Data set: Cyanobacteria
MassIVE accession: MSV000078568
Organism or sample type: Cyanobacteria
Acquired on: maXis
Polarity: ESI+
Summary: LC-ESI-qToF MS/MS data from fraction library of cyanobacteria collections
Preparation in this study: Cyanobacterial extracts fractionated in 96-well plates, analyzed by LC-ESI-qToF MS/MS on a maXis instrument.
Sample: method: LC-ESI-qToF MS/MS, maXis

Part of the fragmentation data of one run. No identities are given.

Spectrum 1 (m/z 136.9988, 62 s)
116.0050|100,107.0001|58,97.9945|46,108.9952|26,125.0104|21,123.9911|12,89.9805|11,109.0106|10,126.0077|9,123.0079|8,98.9839|8,110.0074|8,118.0015|8,109.0618|7,134.9785|7,128.0171|7,106.9380|6,110.9947|6,104.9594|5,119.9528|5

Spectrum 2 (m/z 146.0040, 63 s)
123.9918|100,106.9993|97,116.0049|84,114.9860|57,134.9194|44,105.9803|39,97.9954|35,137.0014|23,125.0115|20,117.0061|20,98.9949|16,104.9838|14,124.9933|11,106.9771|9,113.9916|9,116.9833|9,119.0022|9,116.9094|8,104.0135|8,126.9946|8,118.0014|8,137.9750|8,102.9326|7,108.9943|7

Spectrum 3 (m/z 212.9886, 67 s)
137.0016|100,146.0070|79,107.0005|46,116.0037|26,176.0093|17,147.0012|13,97.9936|12,177.0064|9,134.0163|7,191.0391|7,125.0535|7,136.0907|7,126.1127|7,117.0114|7,136.0605|7,108.0025|7,179.9608|6,135.0523|6,137.1373|6,197.0513|6,136.9370|6,137.9985|6,183.1488|5,148.9927|5,128.9871|5,152.9881|5,98.9028|5

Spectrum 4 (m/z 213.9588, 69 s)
137.0008|100,146.0072|92,176.0089|48,106.9997|38,116.0048|32,97.9936|31,147.0062|25,138.0005|12,125.0068|11,138.9977|8,147.0438|8,90.0070|7,195.1370|7,110.9927|7,107.9984|7,177.0099|7,99.0057|7,138.1716|7,178.0067|6,182.9254|6,154.0854|6,99.9903|6,173.9941|5,170.9105|5,134.9778|5,157.0114|5,196.9229|5,170.1413|4

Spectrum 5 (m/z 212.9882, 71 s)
137.0024|100,146.0064|91,116.0054|31,176.0072|29,106.9988|21,97.9949|15,137.9993|15,147.0172|8,98.9918|7,125.0100|7,121.0996|7,187.0063|7,136.0720|7,160.1184|7,152.9929|6,183.9520|6,145.9791|6,134.9392|5,174.9138|5,194.9506|5

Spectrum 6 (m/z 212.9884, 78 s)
146.0070|100,137.0007|76,116.0046|52,176.0081|29,147.0067|15,107.0007|13,125.0088|10,138.0017|9,117.0069|9,134.9530|7,138.9936|7,100.9375|6,152.9854|6,97.9964|6,193.1931|6,146.0350|4

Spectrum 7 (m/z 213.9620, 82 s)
137.0018|100,146.0067|81,107.0001|44,176.0087|35,147.0046|22,97.9928|18,116.0045|18,135.0515|11,137.9994|10,177.0057|8,125.0096|5,167.9444|5,99.9841|5,139.1062|5,107.9961|5,141.8728|5,146.0342|5,117.0049|4,137.0392|4,125.9869|4,195.1255|4,134.9799|4,139.0100|4,180.9495|4,133.9976|4,145.9765|4,151.0911|4,75.9424|4

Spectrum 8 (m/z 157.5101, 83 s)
106.9999|100,116.0049|86,97.9948|69,146.0068|59,137.0017|48,107.9994|21,147.0096|12,138.0007|12,97.9674|11,117.0041|10,116.9758|10,118.0004|9,99.9881|9,125.0106|8,141.9558|7,136.9434|5,105.8521|5,103.8937|5,146.1064|5,148.0079|5,142.0365|5,98.9934|4,138.1316|4,144.0666|4,156.0026|4,124.9687|4,145.9717|4,141.9796|4

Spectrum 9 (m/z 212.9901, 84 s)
146.0071|100,137.0022|73,107.0010|20,176.0086|19,116.0061|15,97.9949|12,138.0006|10,147.0076|10,135.0518|9,125.0115|7,198.9552|4,137.0420|4,177.0043|4,159.0073|4,178.9453|4,180.9844|4,94.9067|3,138.9983|3,168.9215|3,188.0035|3,134.9716|3,99.9842|3,164.9639|3,139.9972|3,123.8524|3,174.9432|3,194.9856|3,125.9852|3

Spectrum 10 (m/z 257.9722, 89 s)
178.9462|100,196.9566|48,134.9555|34,180.9398|20,179.9507|19,207.1719|19,215.9772|14,189.1616|13,113.9640|12,216.9316|12,173.1576|11,146.0104|10,180.9818|9,190.1708|9,172.9063|9,197.9602|9,212.9523|9,135.8910|9,186.9193|9,133.1032|9,152.9704|9,164.9691|9,239.1592|9,149.1287|8,164.9512|8,186.8893|8,151.9167|8,247.1335|8

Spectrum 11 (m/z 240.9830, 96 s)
162.9748|100,180.9852|36,198.9948|12,122.0718|9,164.9667|8,178.9585|7,240.9865|7,197.1911|7,127.0038|6,165.9467|6,239.1441|6,69.0966|6,150.9472|5,163.9799|5,166.0851|5

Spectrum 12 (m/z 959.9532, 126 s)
959.9660|100,862.2133|9,893.9954|8,864.6516|8,301.1666|7,804.1681|7,869.0809|7,830.8573|7,761.0183|6,887.7233|6,844.7094|6,458.3123|6,952.3578|6,772.6730|6,827.2076|6,819.7156|5,957.9760|5
